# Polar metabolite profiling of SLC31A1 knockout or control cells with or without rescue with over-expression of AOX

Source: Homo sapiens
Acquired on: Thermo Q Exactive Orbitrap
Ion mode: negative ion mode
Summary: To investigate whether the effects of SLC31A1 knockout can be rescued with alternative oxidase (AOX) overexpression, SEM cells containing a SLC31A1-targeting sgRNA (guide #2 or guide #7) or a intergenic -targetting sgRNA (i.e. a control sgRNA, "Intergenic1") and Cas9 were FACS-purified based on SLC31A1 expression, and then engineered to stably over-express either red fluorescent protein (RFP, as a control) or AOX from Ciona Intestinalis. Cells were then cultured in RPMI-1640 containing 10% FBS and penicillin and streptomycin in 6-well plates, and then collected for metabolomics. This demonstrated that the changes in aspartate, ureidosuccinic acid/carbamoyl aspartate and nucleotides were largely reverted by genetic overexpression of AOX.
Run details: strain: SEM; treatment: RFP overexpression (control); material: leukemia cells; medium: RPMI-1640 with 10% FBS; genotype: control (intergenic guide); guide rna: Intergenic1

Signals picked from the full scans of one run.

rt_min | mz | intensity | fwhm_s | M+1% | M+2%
3.47 | 398.966 | 3.2e6 | 4 | - | -
3.47 | 153.993 | 8.3e6 | 9 | - | -
3.47 | 258.000 | 3.7e6 | 7 | - | -
3.47 | 394.987 | 3.5e6 | 6 | - | -
3.49 | 398.957 | 2.3e6 | 12 | - | -
3.50 | 138.989 | 3.4e6 | 4 | - | -
3.50 | 289.954 | 2.6e6 | 43 | - | -
3.50 | 153.988 | 1.8e6 | 24 | - | -
3.52 | 138.020 | 1.4e7 | 15 | - | -
3.54 | 258.018 | 1.8e6 | 12 | - | -
3.55 | 122.991 | 4.0e7 | 9 | - | -
3.57 | 257.970 | 9.7e6 | 9 | - | -
3.57 | 257.871 | 3.8e6 | 9 | - | -
3.57 | 822.915 | 3.6e6 | 55 | 53 | -
3.57 | 258.095 | 2.6e6 | 6 | - | -
3.60 | 110.991 | 2.4e7 | 15 | - | -
3.60 | 398.959 | 3.4e6 | 10 | - | -
3.60 | 394.757 | 2.6e6 | 6 | - | -
3.61 | 277.991 | 1.9e6 | 6 | - | -
3.62 | 106.996 | 3.5e6 | 19 | - | -
3.62 | 139.023 | 1.8e6 | 12 | - | -
3.64 | 153.992 | 9.3e6 | 12 | - | -
3.64 | 257.993 | 9.1e6 | 6 | - | -
3.64 | 135.986 | 5.7e6 | 27 | - | -
3.66 | 257.945 | 2.6e6 | 10 | - | -
3.67 | 122.991 | 5.4e7 | 15 | - | -
3.69 | 151.981 | 6.8e6 | 15 | - | -
3.71 | 258.010 | 7.3e6 | 16 | - | -
3.72 | 261.974 | 2.6e6 | 6 | - | -
3.72 | 259.970 | 2.3e6 | 22 | - | -
3.72 | 154.996 | 2.0e6 | 27 | - | -
3.72 | 87.996 | 1.9e6 | 6 | - | -
3.74 | 258.092 | 4.7e6 | 7 | - | -
3.77 | 94.996 | 3.6e6 | 30 | - | -
3.77 | 138.992 | 2.3e6 | 9 | - | -
3.79 | 153.993 | 9.0e6 | 12 | - | -
3.79 | 394.993 | 8.6e6 | 15 | - | -
3.79 | 307.003 | 3.1e6 | 9 | - | -
3.82 | 257.995 | 1.5e7 | 31 | - | -
3.82 | 124.987 | 2.7e6 | 27 | - | -
3.82 | 205.974 | 2.0e6 | 16 | - | -
3.82 | 215.988 | 1.8e6 | 15 | - | -
3.84 | 394.881 | 1.9e6 | 4 | - | -
3.84 | 122.991 | 5.3e7 | 6 | - | -
3.84 | 258.093 | 5.2e6 | 9 | - | -
3.84 | 394.931 | 4.0e6 | 13 | - | -
3.84 | 200.984 | 2.1e6 | 9 | - | -
3.84 | 234.970 | 1.8e6 | 9 | - | -
3.86 | 257.937 | 2.0e6 | 8 | - | -
3.87 | 153.993 | 1.1e7 | 4 | - | -
3.87 | 106.996 | 5.7e6 | 36 | - | -
3.87 | 175.486 | 2.5e6 | 10 | - | -
3.89 | 257.970 | 1.5e7 | 31 | - | -
3.89 | 261.974 | 3.8e6 | 6 | - | -
3.89 | 112.987 | 2.1e6 | 30 | - | -
3.89 | 168.046 | 2.0e6 | 16 | - | -
3.92 | 258.977 | 8.4e6 | 7 | - | -
3.92 | 107.991 | 7.8e6 | 102 | - | -
3.92 | 153.989 | 2.2e6 | 34 | - | -
3.92 | 87.997 | 2.2e6 | 12 | - | -
3.92 | 154.996 | 2.0e6 | 12 | - | -
3.94 | 398.958 | 3.4e6 | 13 | - | -
3.94 | 277.991 | 3.1e6 | 10 | - | -
3.94 | 123.994 | 4.7e6 | 108 | - | -
3.97 | 110.991 | 3.1e7 | 18 | - | -
3.99 | 173.007 | 1.7e6 | 12 | - | -
4.02 | 258.089 | 5.1e6 | 7 | - | -
4.02 | 243.986 | 2.5e6 | 25 | - | -
4.02 | 188.984 | 2.0e6 | 21 | - | -
4.02 | 234.985 | 2.0e6 | 15 | - | -
4.02 | 201.002 | 1.8e6 | 15 | - | -
4.02 | 200.984 | 1.8e6 | 13 | - | -
4.04 | 257.872 | 6.0e6 | 24 | - | -
4.04 | 394.987 | 5.8e6 | 12 | - | -
4.04 | 94.996 | 4.4e6 | 24 | - | -
4.04 | 395.183 | 1.8e6 | 7 | - | -
4.07 | 398.958 | 3.6e6 | 4 | - | -
4.07 | 197.481 | 2.6e6 | 7 | - | -
4.07 | 175.486 | 2.3e6 | 6 | - | -
4.07 | 353.975 | 2.0e6 | 16 | - | -
4.09 | 257.945 | 3.6e6 | 22 | - | -
4.09 | 394.897 | 3.1e6 | 6 | - | -
4.09 | 138.991 | 2.9e6 | 7 | - | -
4.09 | 138.992 | 2.5e6 | 13 | - | -
4.12 | 258.094 | 5.9e6 | 5 | - | -
4.12 | 138.988 | 5.5e6 | 12 | - | -
4.12 | 394.931 | 4.6e6 | 7 | - | -
4.12 | 232.994 | 3.8e6 | 15 | - | -
4.12 | 123.986 | 3.1e6 | 55 | - | -
4.12 | 222.982 | 1.9e6 | 10 | - | -
4.14 | 257.967 | 1.8e7 | 45 | - | -
4.14 | 257.993 | 1.5e7 | 15 | - | -
4.14 | 205.987 | 1.2e7 | 107 | - | -
4.14 | 129.019 | 2.0e6 | 34 | - | -
4.16 | 258.000 | 6.9e6 | 10 | - | -
4.16 | 306.967 | 4.3e6 | 6 | - | -
4.16 | 394.759 | 3.5e6 | 22 | - | -
4.16 | 87.996 | 3.2e6 | 16 | - | -
4.16 | 112.987 | 2.4e6 | 10 | - | -
4.16 | 212.018 | 1.9e6 | 15 | - | -
4.18 | 257.936 | 2.0e6 | 4 | - | -
4.18 | 307.015 | 1.9e6 | 7 | - | -
4.19 | 153.993 | 1.0e7 | 13 | 20 | -
4.19 | 258.977 | 9.5e6 | 7 | - | -
4.19 | 274.980 | 8.1e6 | 107 | - | -
4.19 | 258.088 | 3.9e6 | 3 | - | -
4.19 | 201.021 | 3.0e6 | 101 | - | -
4.19 | 140.991 | 2.3e6 | 36 | - | -
4.19 | 200.013 | 2.3e6 | 24 | - | -
4.19 | 197.977 | 1.9e6 | 10 | - | -
4.21 | 258.026 | 2.2e6 | 21 | - | -
4.21 | 122.991 | 5.7e7 | 10 | - | -
4.21 | 259.970 | 3.7e6 | 13 | - | -
4.21 | 395.172 | 3.5e6 | 6 | - | -
4.21 | 168.046 | 2.3e6 | 59 | - | -
4.21 | 228.008 | 1.8e6 | 24 | - | -
4.24 | 201.992 | 8.1e6 | 102 | - | -
4.24 | 164.018 | 3.6e6 | 101 | - | -
4.24 | 394.746 | 2.0e6 | 3 | - | -
4.24 | 795.943 | 1.9e6 | 6 | - | -
4.26 | 232.974 | 1.5e7 | 104 | - | -
4.26 | 138.988 | 5.5e6 | 6 | - | -
4.26 | 226.009 | 5.3e6 | 102 | - | -
4.26 | 257.874 | 4.7e6 | 6 | - | -
4.26 | 188.984 | 2.4e6 | 15 | - | -
4.26 | 139.023 | 2.3e6 | 24 | - | -
4.28 | 257.959 | 1.0e7 | 12 | - | -
4.28 | 306.957 | 2.4e6 | 46 | - | -
4.29 | 174.984 | 2.2e7 | 80 | - | -
4.29 | 111.994 | 2.9e6 | 88 | - | -
4.29 | 175.982 | 2.5e6 | 27 | - | -
4.29 | 235.978 | 1.8e6 | 5 | - | -
4.31 | 309.985 | 7.3e6 | 96 | - | -
4.31 | 215.995 | 6.5e6 | 86 | - | -
4.31 | 214.987 | 4.5e6 | 79 | - | -
4.31 | 258.026 | 2.7e6 | 6 | - | -
4.31 | 229.999 | 2.1e6 | 3 | - | -
4.33 | 231.990 | 2.6e7 | 103 | - | -
4.34 | 260.988 | 2.7e7 | 108 | - | -
4.34 | 196.979 | 2.6e7 | 102 | - | -
4.34 | 200.018 | 2.2e7 | 110 | - | -
4.34 | 135.986 | 9.0e6 | 91 | - | -
4.34 | 170.995 | 8.6e6 | 99 | - | -
4.34 | 123.999 | 7.7e6 | 52 | - | -
4.34 | 232.986 | 4.2e6 | 20 | - | -
4.34 | 175.486 | 3.6e6 | 42 | - | -
4.34 | 205.974 | 2.6e6 | 31 | - | -
4.34 | 379.008 | 2.1e6 | 19 | - | -
4.36 | 259.978 | 2.4e8 | 110 | - | -
4.36 | 122.991 | 5.4e7 | 10 | - | -
4.36 | 228.979 | 7.6e6 | 102 | - | -
4.36 | 212.984 | 5.9e6 | 96 | - | -
4.36 | 256.974 | 5.0e6 | 76 | - | -
4.36 | 139.985 | 4.1e6 | 53 | - | -
4.36 | 394.755 | 3.6e6 | 6 | - | -
4.36 | 87.997 | 3.5e6 | 16 | - | -
4.36 | 352.981 | 2.6e6 | 56 | - | -
4.36 | 353.975 | 2.2e6 | 10 | - | -
4.38 | 257.938 | 2.0e6 | 6 | - | -
4.39 | 138.986 | 3.7e8 | 110 | - | -
4.39 | 229.987 | 3.0e8 | 110 | - | -
4.39 | 350.976 | 1.5e8 | 108 | - | -
4.39 | 124.994 | 1.1e7 | 120 | - | -
4.39 | 203.995 | 8.4e6 | 107 | - | -
4.39 | 199.983 | 8.0e6 | 101 | - | -
4.39 | 277.975 | 5.8e6 | 56 | - | -
4.39 | 258.097 | 3.9e6 | 5 | - | -
4.39 | 422.997 | 2.4e6 | 9 | - | -
4.41 | 258.004 | 6.9e6 | 77 | - | -
4.41 | 152.989 | 2.0e8 | 114 | - | -
4.41 | 257.967 | 1.8e7 | 58 | - | -
4.41 | 257.993 | 1.5e7 | 9 | - | -
4.41 | 106.996 | 6.2e6 | 15 | - | -
4.44 | 197.987 | 1.2e8 | 113 | - | -
4.44 | 213.992 | 2.6e7 | 105 | - | -
4.44 | 199.010 | 1.8e7 | 107 | - | -
4.44 | 153.992 | 1.1e7 | 10 | - | -
4.44 | 257.963 | 7.0e6 | 6 | - | -
4.44 | 112.987 | 2.6e6 | 21 | - | -
4.44 | 241.975 | 1.9e6 | 15 | - | -
4.46 | 307.015 | 2.3e6 | 53 | - | -
4.46 | 110.991 | 3.4e7 | 31 | - | -
4.46 | 134.007 | 3.7e6 | 85 | - | -
4.46 | 214.995 | 3.6e6 | 94 | - | -
4.46 | 259.970 | 3.3e6 | 52 | - | -
4.48 | 258.985 | 3.7e8 | 110 | - | -
4.48 | 395.008 | 8.6e6 | 55 | - | -
4.49 | 140.982 | 1.8e7 | 110 | - | -
4.49 | 153.993 | 8.9e6 | 13 | - | -
4.49 | 258.000 | 7.8e6 | 15 | - | -
4.49 | 278.983 | 3.7e6 | 24 | - | -
4.49 | 197.977 | 3.1e6 | 10 | - | -
4.49 | 139.023 | 2.3e6 | 6 | - | -
4.49 | 353.975 | 1.7e6 | 7 | - | -
4.51 | 395.051 | 2.3e6 | 6 | - | -
4.51 | 231.983 | 2.9e7 | 104 | - | -
4.51 | 257.874 | 6.2e6 | 10 | 16 | -
4.51 | 398.958 | 5.1e6 | 15 | - | -
4.51 | 306.967 | 4.5e6 | 9 | - | -
4.51 | 307.003 | 3.6e6 | 6 | - | -
